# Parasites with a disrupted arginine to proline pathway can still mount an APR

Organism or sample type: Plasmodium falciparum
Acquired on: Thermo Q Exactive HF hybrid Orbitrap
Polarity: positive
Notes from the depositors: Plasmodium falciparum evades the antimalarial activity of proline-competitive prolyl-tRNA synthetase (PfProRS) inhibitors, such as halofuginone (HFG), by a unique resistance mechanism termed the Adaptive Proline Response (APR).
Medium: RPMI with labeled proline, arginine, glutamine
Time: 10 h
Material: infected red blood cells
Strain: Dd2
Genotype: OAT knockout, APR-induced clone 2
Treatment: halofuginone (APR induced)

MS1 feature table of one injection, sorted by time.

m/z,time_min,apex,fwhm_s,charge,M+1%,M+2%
192.052,3.04,4.0e5,3,-,-,-
158.027,3.05,8.5e5,1,-,-,-
74.060,3.05,5.5e5,8,-,-,-
267.097,3.05,9.7e5,3,-,-,-
141.000,3.06,3.7e5,6,-,-,-
120.045,3.08,4.0e5,16,1,8,-
102.128,3.09,1.2e6,8,-,-,-
267.097,3.09,9.8e5,2,-,-,-
195.088,3.09,1.8e6,7,-,-,-
187.225,3.09,5.3e5,4,-,-,-
713.066,3.09,3.9e5,40,-,-,-
125.090,3.10,1.7e6,9,-,-,-
165.112,3.10,6.5e5,10,1,9,-
197.173,3.10,3.9e5,6,-,-,-
711.069,3.10,3.6e5,40,-,-,-
158.027,3.10,7.9e5,1,-,-,-
250.988,3.11,2.5e6,4,-,-,-
196.170,3.12,2.7e6,2,-,-,-
267.097,3.12,9.8e5,3,1,15,-
192.052,3.12,8.0e5,7,1,8,-
347.123,3.12,3.6e5,9,1,21,-
165.112,3.16,5.7e5,2,-,-,-
196.170,3.17,2.8e6,2,-,-,-
100.076,3.17,2.9e6,2,-,-,-
118.065,3.18,4.2e5,7,-,-,-
158.027,3.18,9.4e5,5,-,-,-
141.000,3.18,3.6e5,3,-,-,-
195.088,3.20,1.6e6,2,-,-,-
125.090,3.20,1.6e6,4,-,-,-
102.128,3.20,1.1e6,4,-,-,-
697.210,3.21,1.4e6,24,1,39,-
74.096,3.21,6.4e5,3,-,-,-
100.076,3.21,2.9e6,4,-,-,-
196.170,3.21,2.8e6,3,-,-,-
153.077,3.21,5.1e5,16,-,-,-
158.027,3.22,6.1e5,1,-,-,-
118.065,3.23,4.4e5,2,-,-,-
699.206,3.24,4.4e5,23,1,43,14
100.076,3.24,2.7e6,1,-,-,-
158.027,3.24,6.8e5,2,-,-,-
196.170,3.25,2.6e6,4,-,-,-
216.085,3.26,6.6e5,14,-,-,-
141.000,3.26,3.9e5,17,-,-,-
74.352,3.26,1.0e6,5,-,-,-
74.464,3.27,3.6e5,3,-,-,-
187.225,3.27,5.2e5,5,-,-,-
118.065,3.29,4.4e5,4,-,-,-
158.027,3.30,8.8e5,2,-,-,-
125.090,3.30,1.5e6,7,-,-,-
74.352,3.30,1.1e6,3,-,-,-
619.185,3.30,5.5e5,22,-,-,-
653.142,3.31,1.1e6,14,-,-,-
100.076,3.32,2.8e6,12,-,-,-
667.184,3.32,2.8e6,21,-,-,-
196.170,3.32,2.7e6,3,-,-,-
655.153,3.32,9.9e5,22,-,-,-
632.171,3.32,5.2e5,23,-,-,-
74.463,3.32,4.7e5,9,-,-,-
154.042,3.32,4.4e5,21,-,-,-
158.027,3.33,1.0e6,2,-,-,-
118.065,3.33,4.6e5,13,-,-,-
74.352,3.33,1.2e6,2,-,-,-
615.184,3.34,1.2e6,21,-,-,-
74.574,3.34,3.9e5,21,-,-,-
167.293,3.34,3.6e5,20,2,24,-
74.574,3.34,3.6e5,20,-,-,-
74.352,3.34,1.0e6,2,-,-,-
657.203,3.34,5.6e5,19,-,-,-
196.170,3.35,2.6e6,1,-,-,-
668.188,3.36,1.1e6,21,-,-,-
196.170,3.37,2.5e6,2,-,-,-
158.027,3.37,8.7e5,2,-,-,-
650.157,3.37,6.0e5,22,-,-,-
685.174,3.37,3.3e5,23,-,-,-
654.149,3.41,2.6e6,21,-,-,-
196.170,3.41,2.6e6,1,-,-,-
667.140,3.41,6.7e5,22,-,-,-
74.464,3.41,3.6e5,9,-,-,-
74.352,3.41,1.2e6,2,-,-,-
158.027,3.41,8.2e5,3,-,-,-
74.096,3.41,4.2e5,3,-,-,-
196.170,3.42,2.6e6,2,-,-,-
125.091,3.42,1.6e6,2,-,-,-
100.076,3.44,2.7e6,2,-,-,-
158.027,3.44,9.1e5,4,-,-,-
102.128,3.44,7.7e5,4,-,-,-
196.170,3.46,2.5e6,2,1,14,-
74.464,3.46,3.7e5,4,-,-,-
74.352,3.47,1.1e6,7,-,-,-
74.096,3.48,4.0e5,1,-,-,-
158.027,3.49,7.2e5,2,-,-,-
114.092,3.50,2.1e6,1,-,-,-
666.133,3.50,7.2e5,22,-,-,-
74.352,3.50,6.5e5,7,-,-,-
153.077,3.50,4.2e5,1,-,-,-
114.092,3.51,2.4e6,2,-,-,-
674.134,3.51,5.9e5,12,1,45,-
100.076,3.51,2.5e6,2,-,-,-
74.096,3.51,6.7e5,5,1,5,-
125.091,3.51,9.2e5,2,1,4,-
196.170,3.52,2.7e6,6,-,-,-
195.088,3.52,1.5e6,8,-,-,-
153.077,3.52,4.6e5,3,-,-,-
100.076,3.53,2.8e6,3,-,-,-
102.128,3.53,8.9e5,7,-,-,-
100.076,3.54,2.5e6,2,-,-,-
158.027,3.54,1.0e6,7,-,-,-
141.000,3.55,3.6e5,4,-,-,-
196.170,3.59,2.6e6,2,1,15,-
100.076,3.59,2.8e6,3,-,-,-
102.128,3.59,8.3e5,2,-,-,-
199.189,3.60,5.5e5,5,1,7,-
196.170,3.62,2.7e6,2,-,-,-
703.140,3.62,4.7e5,17,1,38,61
195.088,3.62,1.5e6,3,-,-,-
100.076,3.62,2.8e6,4,-,-,-
74.096,3.62,4.9e5,2,-,-,-
650.137,3.63,5.4e5,13,-,-,-
102.128,3.64,8.7e5,7,-,-,-
187.225,3.64,7.9e5,4,-,-,-
141.000,3.64,3.8e5,4,1,8,-
118.065,3.64,4.8e5,7,-,-,-
196.170,3.65,2.6e6,2,-,-,-
125.090,3.65,7.3e5,3,-,-,-
227.175,3.65,5.7e5,10,1,14,-
158.027,3.66,9.3e5,2,-,-,-
199.189,3.67,4.9e5,2,-,-,-
195.088,3.67,1.4e6,3,-,-,-
125.090,3.67,8.0e5,2,-,-,-
74.096,3.67,5.4e5,3,-,-,-
100.076,3.68,2.6e6,2,-,-,-
196.170,3.69,2.7e6,2,1,14,1
100.076,3.70,2.9e6,2,-,-,-
196.170,3.70,2.7e6,2,1,14,-
195.088,3.72,1.5e6,1,-,-,-
125.090,3.72,1.1e6,3,1,5,-
74.096,3.72,5.2e5,3,-,-,-
647.194,3.72,3.8e5,32,-,-,-
187.225,3.76,9.4e5,1,-,-,-
74.096,3.76,4.7e5,2,-,-,-
100.076,3.76,3.0e6,5,-,-,-
153.077,3.76,5.0e5,16,-,-,-
195.088,3.79,1.5e6,15,-,-,-
125.090,3.79,1.4e6,3,-,-,-
673.695,3.79,8.7e5,22,2,84,-
74.096,3.79,5.2e5,4,-,-,-
100.076,3.81,2.7e6,2,-,-,-
125.091,3.83,1.3e6,1,-,-,-
196.170,3.83,2.5e6,3,-,-,-
123.056,3.86,5.2e5,1,-,-,-
100.076,3.86,2.9e6,3,-,-,-
153.077,3.86,5.0e5,13,-,-,-
668.148,3.86,2.9e6,7,-,-,-
721.150,3.86,2.3e6,6,1,37,-
74.096,3.86,4.9e5,6,1,6,-
196.170,3.87,2.6e6,2,-,-,-
723.147,3.88,1.4e6,6,1,42,15
669.152,3.88,1.2e6,7,-,-,-
158.027,3.88,9.8e5,2,-,-,-
670.144,3.88,8.7e5,7,1,37,-
704.124,3.88,4.4e5,7,1,34,-
100.076,3.90,2.9e6,5,-,-,-
125.091,3.91,1.3e6,1,-,-,-
196.170,3.92,2.5e6,3,-,-,-
158.027,3.93,7.9e5,2,-,-,-
632.171,3.93,6.1e5,7,-,-,-
685.174,3.93,5.4e5,6,1,39,28
196.170,3.95,2.5e6,3,-,-,-
125.090,3.95,1.4e6,3,-,-,-
123.056,3.95,1.4e6,7,1,7,-
158.027,3.95,8.5e5,2,-,-,-
211.189,3.97,3.4e5,12,-,-,-
114.091,3.97,2.9e6,2,-,-,-
100.076,3.97,2.6e6,2,-,-,-
196.170,3.98,2.4e6,1,1,1,-
719.135,3.98,2.0e6,8,1,42,60
667.136,3.98,1.0e6,9,-,-,-
692.228,3.98,4.8e5,6,1,42,9
704.105,3.98,3.8e5,9,-,-,-
745.232,3.99,3.7e5,5,1,47,27
151.097,3.99,1.1e6,3,-,-,-
74.096,4.00,4.5e5,12,-,-,-
666.132,4.01,2.7e6,8,-,-,-
123.056,4.01,9.8e5,2,-,-,-
158.027,4.01,8.6e5,2,-,-,-
668.130,4.01,7.4e5,9,1,43,-
702.108,4.01,7.0e5,8,-,-,-
196.170,4.02,2.6e6,3,-,-,-
177.044,4.03,3.6e5,24,-,-,-
151.097,4.04,1.3e6,3,-,-,-
100.076,4.05,2.6e6,2,-,-,-
179.041,4.05,3.9e5,27,-,-,-
196.170,4.06,2.5e6,4,-,-,-
100.076,4.07,2.7e6,5,-,-,-
141.000,4.07,3.5e5,25,-,-,-
199.189,4.08,4.8e5,2,-,-,-
666.689,4.08,4.1e5,13,-,-,-
151.097,4.08,1.4e6,3,-,-,-
250.988,4.09,1.5e6,58,-,-,-
279.093,4.10,1.2e6,42,-,-,-
151.097,4.13,1.4e6,3,-,-,-
667.190,4.13,3.6e5,14,-,-,-
100.076,4.15,2.5e6,2,-,-,-
678.176,4.15,3.6e5,7,1,36,-
158.027,4.15,9.8e5,7,-,-,-
139.050,4.17,3.3e5,2,-,-,-
151.097,4.18,8.2e5,2,-,-,-
100.076,4.18,2.6e6,3,-,-,-
177.044,4.18,4.9e5,12,-,-,-
74.096,4.18,4.3e5,2,-,-,-
172.133,4.18,3.3e5,13,-,-,-
179.041,4.19,4.4e5,6,-,-,-
196.170,4.21,2.4e6,1,1,1,-
664.197,4.21,3.4e5,4,-,-,-
100.076,4.21,2.6e6,6,-,-,-
139.050,4.22,7.4e5,3,-,-,-
102.128,4.22,4.5e5,2,-,-,-
198.185,4.22,3.2e6,1,-,-,-
196.170,4.22,2.4e6,5,-,-,-
121.040,4.22,4.4e5,3,-,-,-
179.041,4.23,5.0e5,2,-,-,-
121.040,4.25,4.6e5,2,-,-,-
158.027,4.25,9.4e5,1,-,-,-
654.132,4.26,1.3e6,7,1,36,27
671.159,4.26,9.0e5,7,1,39,28
139.050,4.26,8.6e5,6,1,6,-
121.040,4.26,5.1e5,3,1,7,-
141.000,4.26,3.7e5,13,-,-,-
618.155,4.27,1.6e6,6,1,36,7
179.041,4.27,5.1e5,3,-,-,-
717.164,4.27,1.9e6,6,1,41,32
102.128,4.27,4.7e5,3,-,-,-
114.092,4.29,7.2e5,14,-,-,-
202.217,4.29,3.3e5,21,-,-,-
199.189,4.29,4.0e5,2,-,-,-
664.161,4.30,3.0e6,6,1,40,8
700.137,4.30,1.1e6,6,1,40,33
646.150,4.30,3.3e5,6,-,-,-
158.027,4.31,1.2e6,4,-,-,-
100.076,4.32,2.4e6,3,-,-,-
196.170,4.32,2.3e6,2,-,-,-
130.159,4.32,7.3e5,2,-,-,-
202.217,4.33,3.6e5,2,-,-,-
74.096,4.34,3.3e5,2,-,-,-
195.123,4.35,2.2e6,3,-,-,-
125.090,4.35,1.3e6,3,1,5,-
130.159,4.35,9.4e5,2,-,-,-
196.170,4.35,2.4e6,2,-,-,-
141.000,4.36,4.4e5,4,-,-,-
158.027,4.37,1.3e6,4,-,-,-
141.000,4.37,5.1e5,3,-,-,-
118.065,4.38,5.5e5,2,-,-,-
703.184,4.39,1.2e6,4,1,38,30
125.091,4.39,1.0e6,1,-,-,-
650.182,4.39,2.2e6,4,1,39,10
74.096,4.39,3.2e5,4,-,-,-
196.170,4.40,2.4e6,3,-,-,-
179.041,4.40,5.5e5,2,-,-,-
195.123,4.41,2.7e6,4,-,-,-
100.076,4.41,2.6e6,2,-,-,-
102.128,4.42,4.6e5,1,-,-,-
141.000,4.43,5.0e5,1,-,-,-
298.096,4.43,1.4e6,7,-,-,-
118.065,4.44,6.2e5,3,-,-,-
141.000,4.44,5.0e5,3,-,-,-
158.027,4.44,1.3e6,4,-,-,-
196.170,4.45,2.4e6,2,-,-,-
130.159,4.45,1.5e6,6,-,-,-
179.041,4.45,5.7e5,4,-,-,-
125.091,4.45,1.1e6,1,-,-,-
314.091,4.46,9.3e5,7,-,-,-
265.003,4.46,6.8e5,93,-,-,-
186.217,4.46,3.5e5,5,-,-,-
195.088,4.46,6.7e5,2,-,-,-
202.217,4.47,5.5e5,8,-,-,-
198.185,4.48,3.2e6,3,-,-,-
196.170,4.48,2.3e6,3,-,-,-
216.085,4.48,8.9e5,30,-,-,-
118.065,4.48,7.1e5,3,-,-,-
158.027,4.50,1.4e6,2,-,-,-
130.159,4.50,1.8e6,3,-,-,-
114.092,4.50,4.3e5,3,-,-,-
100.076,4.51,2.7e6,6,-,-,-
202.217,4.51,5.8e5,2,-,-,-
102.128,4.51,4.9e5,3,-,-,-
74.096,4.51,3.7e5,4,1,7,-
179.041,4.51,5.8e5,3,-,-,-
100.076,4.52,2.7e6,3,-,-,-
196.170,4.52,2.4e6,5,-,-,-
216.085,4.52,9.3e5,3,-,-,-
202.217,4.54,6.3e5,2,-,-,-
158.027,4.55,1.6e6,3,-,-,-
216.085,4.55,9.9e5,1,-,-,-
118.065,4.55,7.9e5,5,-,-,-
118.065,4.56,8.1e5,1,-,-,-
141.000,4.56,6.7e5,4,-,-,-
199.189,4.56,4.7e5,9,-,-,-
130.159,4.58,2.5e6,2,-,-,-
74.096,4.58,3.3e5,1,-,-,-
100.076,4.59,2.6e6,3,-,-,-
118.065,4.59,8.1e5,1,-,-,-
130.159,4.59,2.9e6,2,-,-,-
102.128,4.59,5.2e5,5,-,-,-
118.065,4.60,8.7e5,3,-,-,-
158.027,4.60,2.0e6,3,-,-,-
125.090,4.60,9.0e5,1,-,-,-
141.000,4.60,7.5e5,4,-,-,-
102.128,4.62,4.3e5,2,-,-,-
195.088,4.62,7.0e5,19,-,-,-
186.217,4.62,5.3e5,6,-,-,-
196.170,4.63,2.3e6,5,-,-,-
152.107,4.63,5.2e5,5,1,12,-
74.096,4.63,3.9e5,2,-,-,-
125.090,4.64,9.1e5,5,1,3,-
100.076,4.64,2.4e6,2,-,-,-
158.027,4.65,1.9e6,3,-,-,-
141.000,4.65,7.4e5,2,-,-,-
550.629,4.66,8.3e5,2,1,45,9
216.085,4.67,1.1e6,2,-,-,-
74.096,4.67,3.9e5,3,-,-,-
118.065,4.67,9.1e5,3,-,-,-
100.076,4.67,2.7e6,2,-,-,-
215.093,4.69,2.9e6,56,-,-,-
158.027,4.69,2.1e6,1,-,-,-
139.050,4.70,9.6e5,2,-,-,-
118.065,4.70,9.3e5,5,-,-,-
196.170,4.71,2.4e6,3,-,-,-
139.050,4.72,1.0e6,4,1,9,-
601.519,4.73,4.9e5,4,1,44,-
74.096,4.74,3.9e5,4,-,-,-
80.948,4.74,3.3e5,10,-,-,-
158.027,4.75,2.2e6,3,-,-,-
141.000,4.75,7.9e5,2,-,-,-
603.535,4.76,7.1e5,5,1,45,8
186.216,4.76,8.5e5,5,-,-,-
575.503,4.77,4.1e5,4,-,-,-
326.378,4.77,7.0e5,3,1,29,-
125.090,4.77,6.2e5,1,-,-,-
313.273,4.78,3.3e5,8,1,22,-
182.190,4.78,3.3e5,8,-,-,-
125.090,4.79,5.6e5,2,-,-,-
360.362,4.80,2.1e6,3,1,28,-
158.027,4.80,1.8e6,2,-,-,-
577.519,4.80,6.6e5,5,1,40,-
187.219,4.80,3.8e5,1,-,-,-
74.096,4.80,3.7e5,10,-,-,-
298.346,4.80,1.1e6,3,1,23,-
100.076,4.81,2.3e6,2,-,-,-
187.219,4.81,4.6e5,1,-,-,-
196.170,4.81,2.2e6,3,-,-,-
125.090,4.82,5.9e5,11,-,-,-
100.076,4.82,2.2e6,2,-,-,-
83.081,4.82,6.5e5,2,-,-,-
366.292,4.82,6.1e5,2,1,28,28
83.082,4.82,4.9e5,2,-,-,-
358.331,4.82,4.7e5,10,1,26,-
270.315,4.83,6.2e5,3,1,27,-
316.284,4.83,3.5e5,11,-,-,-
141.000,4.83,7.7e5,11,1,11,-
158.027,4.84,2.1e6,3,-,-,-
216.085,4.84,1.2e6,16,1,13,-
91.054,4.84,1.4e6,3,1,8,-
76.325,4.84,3.5e5,2,-,-,-
338.260,4.84,1.4e6,2,1,19,39
330.300,4.85,1.7e6,12,-,-,-
76.074,4.85,1.3e6,1,-,-,-
305.298,4.85,9.2e5,2,1,18,-
91.053,4.85,5.1e5,3,1,9,-
76.324,4.85,3.6e5,2,-,-,-
374.341,4.85,2.1e6,3,1,28,5
76.074,4.85,1.6e6,2,-,-,-
499.057,4.85,8.7e5,33,-,-,-
497.060,4.85,6.7e5,36,-,-,-
286.274,4.85,5.6e5,11,-,-,-
187.227,4.85,5.4e5,5,-,-,-
380.271,4.85,4.1e5,2,1,26,34
203.220,4.85,3.4e5,9,-,-,-
284.331,4.86,4.4e5,11,-,-,-
202.217,4.87,2.6e6,4,-,-,-
320.294,4.87,1.0e6,3,1,23,-
276.268,4.87,4.7e5,3,1,23,-
331.303,4.87,3.6e5,10,-,-,-
80.948,4.88,3.4e5,11,-,-,-
198.185,4.88,3.1e6,4,-,-,-
182.190,4.88,4.6e5,7,-,-,-
368.424,4.88,8.3e5,3,1,23,-
187.219,4.88,6.9e5,5,1,15,-
86.096,4.88,3.6e5,3,-,-,-
158.027,4.89,1.8e6,1,-,-,-
118.065,4.89,9.1e5,7,-,-,-
258.279,4.89,3.5e5,6,1,19,-
300.289,4.89,2.8e6,3,1,19,-
376.357,4.89,7.9e5,3,1,31,-
272.294,4.89,7.2e5,9,1,21,-
228.268,4.89,3.9e5,4,-,-,-
288.280,4.89,3.4e5,8,1,25,-
239.149,4.90,8.6e5,9,-,-,-
131.162,4.90,6.3e5,12,-,-,-
332.316,4.90,3.9e5,13,-,-,-
362.305,4.90,3.5e5,3,1,26,-
